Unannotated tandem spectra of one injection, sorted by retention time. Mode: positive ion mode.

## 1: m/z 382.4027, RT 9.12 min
strong (>30%): 382.4035
medium (5-30%): 85.1040 109.0967 123.1086 145.1368 159.1147 198.2227 215.0914 247.2397 293.3053 296.1685 310.3174 313.1298 316.3052 319.2993 328.2746 328.3113 336.3655 339.3337 380.3474
weak (<5%): 380.4162

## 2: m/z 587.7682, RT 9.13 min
strong (>30%): 117.0905 175.1333
medium (5-30%): 81.0729 82.9428 99.0791 101.0954 110.0717 121.0631 135.1015 146.1064 166.1288 204.1543 211.1245 233.1713 251.1775 291.2139 292.2068 322.2758 367.2729 414.8812 584.4667 585.4015

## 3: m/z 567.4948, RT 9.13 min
strong (>30%): 282.2782 310.3110 565.5679
medium (5-30%): 281.2960 283.2826 299.3047 309.3249 311.3122 327.3363 567.5003
weak (<5%): 300.3102 312.3105 328.3409 565.4376

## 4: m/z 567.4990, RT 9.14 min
strong (>30%): 282.2787 310.3097 565.5671
medium (5-30%): 281.2954 283.2828 299.3045 309.3265 311.3105 327.3375 567.4979
weak (<5%): 97.0584 195.1732 300.3059 310.2482 312.3206 328.3404 476.4608 564.4940

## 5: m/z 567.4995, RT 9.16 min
strong (>30%): 282.2787 310.3092 565.5676 567.4983
medium (5-30%): 281.2960 283.2837 299.3015 309.3240 311.3141 327.3354
weak (<5%): 97.1009 123.1181 284.2846 300.3016 328.3423 475.4508 476.4525 564.6031 565.4699

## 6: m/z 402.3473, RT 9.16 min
strong (>30%): 402.3491
medium (5-30%): 137.0590 138.0646 139.0675 177.0911
weak (<5%): 95.0830 124.0506 136.0526 138.0927 140.0160 149.0522 163.0743 177.9084 178.0896 181.0878 191.1055 222.9539 297.8233 367.2875 370.3137 387.4022 400.2708

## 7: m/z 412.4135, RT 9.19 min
strong (>30%): 412.4171
medium (5-30%): 84.0876 85.1025 93.0686 95.0848 125.1300 131.0876 140.1061 142.1195 143.1255 199.1976 209.1304 221.1445 252.2737 352.1808 368.2371 394.3438 394.3992 395.3770 410.2293 410.4744

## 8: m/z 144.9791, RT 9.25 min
strong (>30%): 121.9658 144.9817
medium (5-30%): 131.9612

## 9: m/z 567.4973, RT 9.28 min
strong (>30%): 282.2806 310.3092 565.5681 567.5010
medium (5-30%): 95.0837 97.1022 121.1020 137.0988 147.1145 149.8335 207.9234 219.2142 281.2920 283.2861 284.2746 300.3076 309.3240 311.3174 391.3477 475.4503 564.5530 565.3415

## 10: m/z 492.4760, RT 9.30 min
strong (>30%): 98.9832 236.2360 264.2671 363.1925 492.4796
medium (5-30%): 93.0698 123.0909 131.0831 135.1093 187.0300 211.2038 214.2478 242.2892 250.2523 254.2375 255.2262 256.2600 462.3979 478.4908 489.1973 490.3362 490.4418

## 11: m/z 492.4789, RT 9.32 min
strong (>30%): 98.9853 264.2680 492.4816
medium (5-30%): 97.1003 117.0906 121.1060 155.0114 201.1658 233.2233 236.2371 242.2735 250.2636 255.2314 265.2743 282.2838 307.2980 379.2689 391.1541 434.3794 435.3645 474.4445 489.3358

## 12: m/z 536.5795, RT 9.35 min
strong (>30%): 282.2778 536.5768
medium (5-30%): 87.0438 101.0717 102.0695 250.2522 255.2302 262.2526 281.2904 284.2927 299.3086 518.4955
weak (<5%): 125.0972 157.1215 175.1285 236.2451 237.2520 254.2536 263.2565 280.2618 327.2047 534.4690

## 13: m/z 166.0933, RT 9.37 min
strong (>30%): 124.0861 166.0959
medium (5-30%): 83.0599 84.0467 123.0900 125.0674 150.0737
weak (<5%): 121.0610

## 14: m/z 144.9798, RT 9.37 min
strong (>30%): 121.9652
medium (5-30%): 131.9607 144.9807

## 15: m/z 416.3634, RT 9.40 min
strong (>30%): 151.0740 416.3647
medium (5-30%): 119.0857 123.0771 137.0596 150.0680 152.0804 177.0894 191.1028 205.1259
weak (<5%): 76.0404 85.0977 132.0852 135.0779 162.0975 173.0903 188.1516 189.1293 217.1981 414.2961 414.3834 414.4075

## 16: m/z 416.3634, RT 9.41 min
strong (>30%): 151.0742 416.3629
medium (5-30%): 150.0669 152.0821 163.0743 177.0921 191.1059 205.1226
weak (<5%): 81.0707 122.0726 124.0869 149.0959 159.0780 164.0837 165.0930 173.0977 176.0799 178.0931 192.1146 374.3163 397.1360 414.4180

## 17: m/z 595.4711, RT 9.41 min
strong (>30%): 595.4687
medium (5-30%): 121.1014 166.0951 166.1259 178.1220 178.1580 204.1815 309.3241 310.3033 312.3195 321.0912 393.2687 404.2385 479.3328 575.4879 580.5144 592.3694 592.9243 593.5067 593.5938
weak (<5%): 157.0840 576.4666

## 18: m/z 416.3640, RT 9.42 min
strong (>30%): 151.0744 416.3656
medium (5-30%): 150.0670 152.0805 177.0877 191.1054 205.1203 414.3844
weak (<5%): 87.8871 99.1172 122.0701 123.0793 135.0800 137.0592 153.0836 163.1137 164.0845 165.0887 176.0836 192.1021 206.1218 228.1216

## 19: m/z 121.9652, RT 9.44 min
strong (>30%): 121.9642
medium (5-30%): 103.9556 108.9447

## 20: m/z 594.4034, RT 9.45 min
strong (>30%): 594.4069
medium (5-30%): 99.0795 121.0315 310.3048 339.2985 369.6721 482.3918 591.3887 591.4694 592.8834
weak (<5%): 107.0853 121.0953 163.0958 175.1136 177.1605 227.1987 243.2025 247.1274 313.2782 337.2861 592.3378 592.3857

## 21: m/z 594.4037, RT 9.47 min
strong (>30%): 594.4036
medium (5-30%): 227.2007 591.9355
weak (<5%): 99.0817 162.0748 177.1559 184.1071 234.1778 255.2334 283.2613 284.2656 310.3117 319.2221 332.2864 337.2617 339.2866 559.7356 576.5016 577.5199 591.4392 592.4323 592.8961

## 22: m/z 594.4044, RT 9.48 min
strong (>30%): 594.4031
medium (5-30%): 227.2014 255.2269 592.4226
weak (<5%): 204.1402 264.2747 283.1991 310.3099 312.3223 313.2732 327.3335 339.2957 373.2573 489.2918 556.5137 577.5266 578.5140 591.3568 591.9168 591.9480 592.5087 592.7100

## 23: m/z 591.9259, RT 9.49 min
strong (>30%): 151.1537 199.0289 227.2031 255.2302 283.2641 284.2632 310.3013 313.2748 314.2688 339.2897 351.2472 447.0270 492.8354 519.8594 586.5573 588.3827 588.5681 589.3651 589.4673 589.9352 590.3593 591.9261

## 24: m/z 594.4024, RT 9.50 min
strong (>30%): 594.4039
medium (5-30%): 283.2672 313.2740
weak (<5%): 95.0816 127.0728 213.1160 227.1975 236.1475 256.2296 282.3081 310.3079 311.3074 314.2804 337.2367 339.2952 340.2907 391.2601 427.2278 591.4169 591.9251 592.3661 592.4163

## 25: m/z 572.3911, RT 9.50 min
strong (>30%): 572.3893
medium (5-30%): 89.0586 123.1123 156.0903 163.1147 165.1048 227.2013 239.2309 262.2508 283.2625 284.2996 286.1825 299.1756 313.2984 489.3689 529.3495 553.2879 569.3007 569.4253 569.5847 570.3986 570.4656

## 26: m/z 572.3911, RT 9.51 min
strong (>30%): 572.3890
medium (5-30%): 283.2673 569.4155
weak (<5%): 86.0609 133.0856 175.1246 176.1625 181.1223 227.1931 243.2107 255.2319 284.2945 285.2925 307.2236 315.2078 318.2527 330.2450 516.5125 552.5332 569.4659 570.4241 570.5519

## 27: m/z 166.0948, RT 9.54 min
strong (>30%): 124.0869 166.0977
medium (5-30%): 109.0762 125.0673 125.0846 148.0877
weak (<5%): 84.0453 84.0661 110.0723 147.9281 150.0604

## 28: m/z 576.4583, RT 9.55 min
strong (>30%): 576.4639
medium (5-30%): 224.2398 229.1279 263.1779 278.2426 282.2744 288.2827 302.3055 339.3302 363.2030 392.3675 475.2768 517.4266 518.4246 536.5698 569.3594 572.8930 573.3868 573.4474 573.8848 573.9495 574.3563

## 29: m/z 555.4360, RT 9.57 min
strong (>30%): 555.4378
medium (5-30%): 87.0716 88.0446 121.0639 124.0860 164.1517 229.1379 269.2248 356.1866 372.0887 372.2380 406.3293 551.8813 553.3440
weak (<5%): 126.1355 169.1011 227.1976 258.9147 328.2209 373.2354 552.6346 553.4344

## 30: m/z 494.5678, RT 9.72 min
strong (>30%): 494.5684
medium (5-30%): 97.0945 98.9836 116.9970 186.1230 457.3295 492.5556
weak (<5%): 168.0625 226.1532 270.3175 306.2040 405.9642 435.3718 437.1416 489.8097 491.3286 492.2992

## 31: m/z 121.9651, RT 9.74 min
strong (>30%): 121.9653
weak (<5%): 98.9493 103.9514

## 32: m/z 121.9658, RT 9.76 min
strong (>30%): 121.9649
weak (<5%): 103.8808

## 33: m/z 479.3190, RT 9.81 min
strong (>30%): 98.9827 479.3213
medium (5-30%): 137.0614 184.8882 215.1840 267.1737 283.1641 311.1424 311.2913 342.1411 353.2599 361.3656 375.2377 417.2863 437.3660 441.3209 460.2658
weak (<5%): 151.0744 477.2079 477.4467

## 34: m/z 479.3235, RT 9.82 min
strong (>30%): 479.3251
medium (5-30%): 82.9457 83.0831 98.9813 123.0882 124.9382 133.0816 140.0615 141.1275 267.1564 311.1338 322.2306 363.3772 463.9761 477.5235
weak (<5%): 197.0827 419.2603 435.3581 476.3154 477.4627

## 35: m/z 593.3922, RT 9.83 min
strong (>30%): 310.3188 590.3494 591.3967
medium (5-30%): 76.0391 160.9467 178.1195 201.1098 211.1419 227.1989 264.9577 312.3076 319.1396 389.3468 469.3086 501.3029 589.8841 590.4654 590.5441 590.9280 591.2796 591.4722 591.5230

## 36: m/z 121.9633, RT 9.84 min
strong (>30%): 121.9650
weak (<5%): 98.9510 103.9556

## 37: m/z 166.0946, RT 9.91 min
strong (>30%): 124.0871 166.0984
medium (5-30%): 82.0524 84.0427 125.0648 125.0856 149.0908 150.0618
weak (<5%): 107.0621

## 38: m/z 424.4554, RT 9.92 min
strong (>30%): 424.4521
medium (5-30%): 88.0730 90.9725 200.2031 221.1390 352.8740 371.1327 379.2998
weak (<5%): 114.1371 134.0966 188.0641 422.1790 422.3523

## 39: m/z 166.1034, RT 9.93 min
strong (>30%): 124.0853
medium (5-30%): 125.0793 129.9785 148.0882 149.0791

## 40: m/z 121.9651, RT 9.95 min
strong (>30%): 121.9651
weak (<5%): 82.0625 83.0614 103.9579 115.1147

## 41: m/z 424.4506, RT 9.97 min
strong (>30%): 424.4533
medium (5-30%): 200.1989 223.1149 422.3860
weak (<5%): 82.0742 90.9774 128.1068 141.1625 151.0952 155.1407 172.1664 239.1501 240.2692 244.1400 248.9659 321.1510 385.0312 406.3019 407.2945 422.2471

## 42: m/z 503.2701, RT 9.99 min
strong (>30%): 131.0839 139.0711 167.0879 179.1455 399.2451 438.2036 457.2602 458.3317 470.1291 500.8692 501.3497
medium (5-30%): 412.2730 430.3734 430.4000 483.2928 500.3839 501.2597

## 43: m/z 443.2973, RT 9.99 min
strong (>30%): 443.2946
medium (5-30%): 101.0697 104.0071 174.0513 285.0688 316.1929 338.9645 354.2357 373.2858 399.2315 431.1917 440.5077 441.2940 441.3349

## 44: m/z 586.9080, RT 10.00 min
strong (>30%): 586.9038
medium (5-30%): 177.1139 213.1308 232.0675 271.3210 304.2578 308.2954 324.2863 349.1863 407.2858 465.3900 489.2726 543.2748 547.9943 560.0032 572.3325 572.5133 577.4811 579.4002 583.9271 584.4066 584.5112

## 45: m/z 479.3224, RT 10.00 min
strong (>30%): 479.3228
medium (5-30%): 98.9827 124.9339 153.1640 267.1771 291.1904 299.1992 311.1295 399.4640 471.2320 477.4122
weak (<5%): 312.1412 389.2919 413.2018 438.3469 476.3374

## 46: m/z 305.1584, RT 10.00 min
strong (>30%): 80.9514 87.0448 91.0518 104.0040 104.9931 107.9631 151.0117 155.9589 168.0338 178.9873 212.2383 214.9780 255.0060 303.1260 303.3069

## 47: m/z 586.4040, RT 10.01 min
strong (>30%): 586.4045
medium (5-30%): 229.1347 247.0255 273.1597 310.3086 383.2663 417.1041 557.8304 558.3315 565.3753 582.8693 583.3928 584.4650 584.5594
weak (<5%): 87.0447 117.0893 301.2164 336.9359 452.3329 470.0097 568.4440 584.3774

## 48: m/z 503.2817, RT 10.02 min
strong (>30%): 503.2890
medium (5-30%): 99.0935 168.0389 210.0521 229.0019 256.2991 264.2648 275.2850 310.9703 337.1712 387.2377 412.3451 437.2305 457.2787 482.3685 487.4900 500.3970 501.3476
weak (<5%): 357.1129 360.9903 390.8114

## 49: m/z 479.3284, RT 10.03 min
strong (>30%): 479.3219
medium (5-30%): 80.9460 98.9840 121.0742 298.2790 311.1382 337.0393 435.3272
weak (<5%): 116.9939 142.9464 155.1101 267.1629 283.0625 312.9645 435.3701 476.2952 477.3069 477.4322

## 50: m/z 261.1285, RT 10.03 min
strong (>30%): 261.1305
medium (5-30%): 90.9745 201.0914
weak (<5%): 139.0906

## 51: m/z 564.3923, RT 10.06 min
strong (>30%): 561.3235 562.3326 564.4004
medium (5-30%): 105.0685 127.0864 168.0367 173.1519 255.0529 282.2811 283.2813 310.3067 326.8658 412.2974 429.3001 431.3273 458.2902 515.3151 546.5181 561.2121 561.9627 562.3873 562.5148

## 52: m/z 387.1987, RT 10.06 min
strong (>30%): 385.2968 387.1969
medium (5-30%): 80.9471 190.0936 216.9207 258.0178 283.1492 296.3314 316.3049 320.1089 321.2293 326.1569 327.1195 383.0374 385.1860 385.2563

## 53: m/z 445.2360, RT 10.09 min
strong (>30%): 443.2966 445.2404
medium (5-30%): 149.1341 289.2582 305.7331 322.2542 341.2002 368.4018 399.2347 400.3954 406.9352 411.8875 442.3289 443.1426 443.3343
weak (<5%): 203.0917 272.2324 363.3743

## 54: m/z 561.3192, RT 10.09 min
strong (>30%): 559.3779
medium (5-30%): 171.1370 176.1325 242.2752 246.1473 282.2766 295.1226 307.3101 310.3065 355.1970 418.8175 458.2835 479.3080 487.9664 515.3300 558.3857 558.4427 558.5677 559.4442 559.5197
weak (<5%): 183.0556 558.7134

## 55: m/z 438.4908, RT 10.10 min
strong (>30%): 98.9839 364.8357 390.3061
medium (5-30%): 177.1663 203.1232 282.9736 285.2219 305.1617 326.2896 413.8326 434.8703 435.4074 436.4078

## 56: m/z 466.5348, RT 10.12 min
strong (>30%): 466.5306
medium (5-30%): 109.0985 137.1391 242.2827 283.2370 335.2936 407.2803
weak (<5%): 85.0999 199.1621 200.1195 239.1631 256.2959 379.3060 407.2356 423.3264 463.4962 463.5639 464.3783 464.4305 464.4924 464.7307

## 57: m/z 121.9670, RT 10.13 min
strong (>30%): 121.9655
weak (<5%): 98.9467

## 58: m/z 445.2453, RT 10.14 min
strong (>30%): 443.3338 445.2407
medium (5-30%): 151.0738 187.0522 264.9400 341.1924 363.3654 442.3470 443.4019
weak (<5%): 372.3583 373.3811

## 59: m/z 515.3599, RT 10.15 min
strong (>30%): 515.3605
medium (5-30%): 133.0855 229.1094 283.2611 347.1695 427.2805 440.5127
weak (<5%): 284.3200 285.1973 331.1374 439.2527 512.2557 512.3752 513.2446 513.3113 513.4852

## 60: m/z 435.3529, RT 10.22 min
strong (>30%): 98.9837
medium (5-30%): 116.9925
weak (<5%): 113.1315 153.0997 158.1524 201.1629

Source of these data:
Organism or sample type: Homo sapiens
Acquired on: maXis impact HD
Preparation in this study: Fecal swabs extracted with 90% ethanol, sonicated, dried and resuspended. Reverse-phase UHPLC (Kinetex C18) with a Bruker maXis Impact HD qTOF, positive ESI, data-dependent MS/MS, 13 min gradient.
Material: stool (fecal swab)
Method: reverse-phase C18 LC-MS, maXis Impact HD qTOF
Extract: 90% ethanol-water
Dataset: American Gut Phase 1 - Metabolomics
Tags: human, stool, fecal, metabolome
MassIVE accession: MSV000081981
